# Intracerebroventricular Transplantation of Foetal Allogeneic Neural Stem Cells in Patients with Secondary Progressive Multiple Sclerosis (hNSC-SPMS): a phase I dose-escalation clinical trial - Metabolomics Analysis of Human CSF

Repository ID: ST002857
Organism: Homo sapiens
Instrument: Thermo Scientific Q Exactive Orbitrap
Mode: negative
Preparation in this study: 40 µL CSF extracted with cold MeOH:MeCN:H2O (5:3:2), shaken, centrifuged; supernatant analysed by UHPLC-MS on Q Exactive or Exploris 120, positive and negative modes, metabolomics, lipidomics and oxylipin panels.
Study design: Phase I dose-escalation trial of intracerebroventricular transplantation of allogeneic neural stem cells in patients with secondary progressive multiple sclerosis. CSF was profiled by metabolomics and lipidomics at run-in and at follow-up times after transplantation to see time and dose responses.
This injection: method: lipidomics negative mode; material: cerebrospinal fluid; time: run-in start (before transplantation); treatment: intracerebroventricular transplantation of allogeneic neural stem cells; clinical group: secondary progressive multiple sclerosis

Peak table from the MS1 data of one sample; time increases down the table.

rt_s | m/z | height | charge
192 | 425.3640 | 8.6e4 | 1
192 | 222.6833 | 2.1e4 | -
192 | 881.0840 | 1.1e4 | -
192 | 639.1285 | 3.9e4 | -
192 | 781.5488 | 1.5e4 | -
192 | 253.1559 | 1.4e4 | -
193 | 521.1012 | 5.0e4 | 1
193 | 669.1423 | 1.8e4 | -
193 | 641.1280 | 1.8e4 | -
193 | 243.1351 | 9.5e3 | -
193 | 960.1504 | 1.7e4 | -
193 | 220.1091 | 1.5e4 | -
193 | 125.0708 | 1.3e4 | -
194 | 857.0942 | 1.1e5 | 1
194 | 188.0824 | 1.5e4 | -
194 | 185.0926 | 1.5e4 | -
194 | 207.0875 | 1.4e4 | -
194 | 299.0510 | 1.4e4 | -
194 | 417.3228 | 1.1e4 | -
194 | 439.3794 | 4.4e4 | 1
194 | 325.3114 | 3.6e4 | -
194 | 749.1354 | 3.6e4 | -
194 | 868.1882 | 2.3e4 | 1
194 | 982.1019 | 1.7e4 | -
194 | 838.1621 | 1.7e4 | -
194 | 825.1132 | 1.6e4 | -
194 | 582.1413 | 1.2e4 | -
195 | 779.1169 | 9.6e4 | 1
195 | 877.2166 | 7.0e4 | 1
195 | 655.0904 | 5.1e4 | 1
195 | 827.1743 | 4.0e4 | 1
195 | 894.2058 | 3.8e4 | 1
195 | 867.1877 | 2.4e4 | -
195 | 152.0819 | 1.2e4 | -
195 | 235.1451 | 1.1e4 | -
195 | 956.1548 | 7.4e4 | 1
195 | 254.9976 | 2.0e4 | -
195 | 877.1444 | 1.4e4 | -
195 | 579.1611 | 1.6e4 | -
195 | 194.1181 | 1.3e4 | -
195 | 267.1355 | 1.2e4 | -
196 | 929.1340 | 2.7e4 | 1
196 | 449.0623 | 1.3e4 | -
197 | 134.8936 | 1.7e4 | -
197 | 223.1199 | 1.5e4 | -
197 | 135.0553 | 1.1e4 | -
197 | 265.1561 | 1.2e4 | -
197 | 195.0770 | 1.2e4 | -
197 | 473.2186 | 1.1e4 | -
198 | 267.1718 | 1.4e4 | -
198 | 479.3745 | 1.4e4 | -
198 | 387.0268 | 1.1e4 | -
198 | 162.0664 | 1.0e4 | -
198 | 172.9935 | 8.1e4 | -
198 | 453.3953 | 2.0e4 | -
198 | 269.0134 | 1.5e4 | -
198 | 146.0812 | 1.0e4 | -
198 | 339.3271 | 9.2e4 | 1
198 | 208.9606 | 1.9e4 | -
198 | 329.0220 | 1.2e4 | -
198 | 315.0064 | 1.2e4 | -
198 | 232.1555 | 9.6e3 | -
198 | 196.1087 | 9.5e3 | -
198 | 227.0289 | 9.0e3 | -
198 | 159.9781 | 8.6e3 | -
199 | 767.2065 | 1.9e4 | 1
199 | 144.9983 | 1.2e4 | -
199 | 175.0870 | 1.2e4 | -
199 | 240.1607 | 1.1e4 | -
199 | 327.1931 | 9.6e3 | -
200 | 653.1439 | 2.1e4 | -
200 | 187.0456 | 2.1e4 | -
200 | 194.9812 | 1.6e4 | -
200 | 279.1718 | 1.3e4 | -
200 | 747.5674 | 1.3e4 | -
200 | 203.0292 | 1.3e4 | -
200 | 179.0707 | 1.0e4 | -
200 | 154.9464 | 9.6e3 | -
200 | 127.0001 | 9.4e3 | -
200 | 189.0069 | 3.0e4 | -
200 | 563.1303 | 1.8e4 | -
200 | 761.5843 | 1.7e4 | -
200 | 227.1400 | 1.5e4 | -
200 | 237.1244 | 1.4e4 | -
200 | 525.1123 | 1.2e4 | -
200 | 215.0927 | 9.9e3 | -
200 | 192.0773 | 9.6e3 | -
201 | 202.0290 | 1.7e4 | -
201 | 198.1244 | 1.3e4 | -
201 | 205.0978 | 1.4e4 | -
201 | 226.1083 | 1.3e4 | -
201 | 148.0507 | 1.1e4 | -
201 | 240.9817 | 9.9e3 | -
201 | 467.4110 | 1.4e4 | -
201 | 237.0288 | 1.4e4 | -
201 | 614.3592 | 1.4e4 | -
201 | 160.0970 | 1.1e4 | -
201 | 184.1337 | 1.1e4 | -
201 | 197.0141 | 1.1e4 | -
201 | 139.0502 | 1.1e4 | -
201 | 257.1760 | 1.1e4 | -
201 | 185.9106 | 9.8e3 | -
202 | 353.3431 | 4.7e4 | 1
202 | 840.5772 | 2.1e4 | -
202 | 337.2366 | 1.5e4 | -
202 | 174.9911 | 1.5e4 | -
202 | 158.9775 | 1.4e4 | -
202 | 397.3327 | 1.1e4 | -
202 | 224.9739 | 1.1e4 | -
202 | 192.1025 | 1.1e4 | -
202 | 280.1671 | 9.0e3 | -
202 | 533.3526 | 4.2e4 | -
202 | 896.1908 | 4.2e4 | 1
202 | 833.1910 | 3.9e4 | 1
202 | 869.1669 | 3.2e4 | 1
202 | 815.1800 | 2.7e4 | 1
202 | 182.0929 | 1.4e4 | -
203 | 157.0974 | 5.1e4 | -
203 | 649.5536 | 2.7e4 | 1
203 | 816.5772 | 2.1e4 | 1
203 | 224.1288 | 1.9e4 | -
203 | 208.1087 | 1.9e4 | -
203 | 802.5623 | 1.7e4 | -
203 | 210.0664 | 1.1e4 | -
203 | 205.1594 | 9.9e3 | -
203 | 191.0933 | 8.0e3 | -
203 | 222.9768 | 4.9e4 | -
203 | 173.9942 | 1.3e4 | -
203 | 156.9801 | 1.2e4 | -
203 | 157.0348 | 1.1e4 | -
203 | 236.9922 | 5.5e4 | -
203 | 188.0096 | 2.4e4 | -
204 | 605.4798 | 1.2e4 | -
204 | 521.3897 | 1.1e4 | -
204 | 512.2375 | 1.1e4 | -
204 | 215.0046 | 9.6e3 | -
204 | 251.1405 | 9.2e3 | -
204 | 524.1124 | 2.3e4 | -
204 | 272.1507 | 1.6e4 | -
204 | 213.1241 | 1.4e4 | -
204 | 196.1086 | 1.3e4 | -
204 | 323.2209 | 1.3e4 | -
204 | 282.2523 | 1.2e4 | -
204 | 274.1665 | 1.2e4 | -
204 | 146.0714 | 8.1e3 | -
204 | 200.8585 | 7.6e3 | -
205 | 188.9712 | 2.3e4 | -
205 | 288.1821 | 1.7e4 | -
205 | 501.0879 | 1.3e4 | -
205 | 132.0444 | 8.1e3 | -
205 | 300.9904 | 8.0e3 | -
205 | 367.3586 | 6.8e4 | 1
205 | 225.1605 | 1.8e4 | -
205 | 226.1197 | 1.0e4 | -
205 | 182.1180 | 9.0e3 | -
205 | 174.0013 | 8.7e3 | -
205 | 229.1193 | 8.1e3 | -
205 | 180.1136 | 8.0e3 | -
206 | 520.3939 | 5.1e4 | -
206 | 663.5694 | 1.9e4 | 1
206 | 259.1219 | 1.2e4 | -
206 | 267.1355 | 1.2e4 | -
206 | 223.1086 | 1.2e4 | -
206 | 175.9680 | 1.2e4 | -
206 | 284.1703 | 9.7e3 | -
206 | 132.0556 | 8.5e3 | -
206 | 818.5933 | 5.0e4 | 1
206 | 226.1446 | 2.9e4 | -
206 | 821.5676 | 1.6e4 | -
206 | 647.1087 | 1.4e4 | -
206 | 194.0818 | 8.6e3 | -
206 | 804.5775 | 3.5e4 | 1
206 | 534.3548 | 1.7e4 | -
206 | 535.4063 | 1.6e4 | -
206 | 223.1199 | 1.1e4 | -
206 | 286.2029 | 1.1e4 | -
206 | 217.1091 | 8.8e3 | -
206 | 525.1125 | 7.1e3 | -
207 | 159.0141 | 2.2e4 | -
207 | 198.0767 | 1.7e4 | -
207 | 261.1458 | 1.6e4 | -
207 | 597.0998 | 1.4e4 | -
207 | 222.6781 | 1.2e4 | -
207 | 145.0860 | 1.1e4 | -
207 | 162.0188 | 9.5e3 | -
207 | 237.9929 | 9.4e3 | -
207 | 184.1085 | 9.2e3 | -
207 | 250.1451 | 9.1e3 | -
207 | 243.1352 | 1.1e4 | -
207 | 742.5404 | 1.0e4 | -
207 | 172.9572 | 1.0e4 | -
207 | 168.0771 | 9.7e3 | -
207 | 844.6075 | 9.5e3 | -
207 | 341.2081 | 9.0e3 | -
207 | 218.0063 | 8.4e3 | -
208 | 208.0976 | 1.1e4 | -
208 | 178.0867 | 9.0e3 | -
208 | 173.0713 | 8.4e3 | -
208 | 381.3741 | 3.1e4 | 1
208 | 127.0502 | 1.7e4 | -
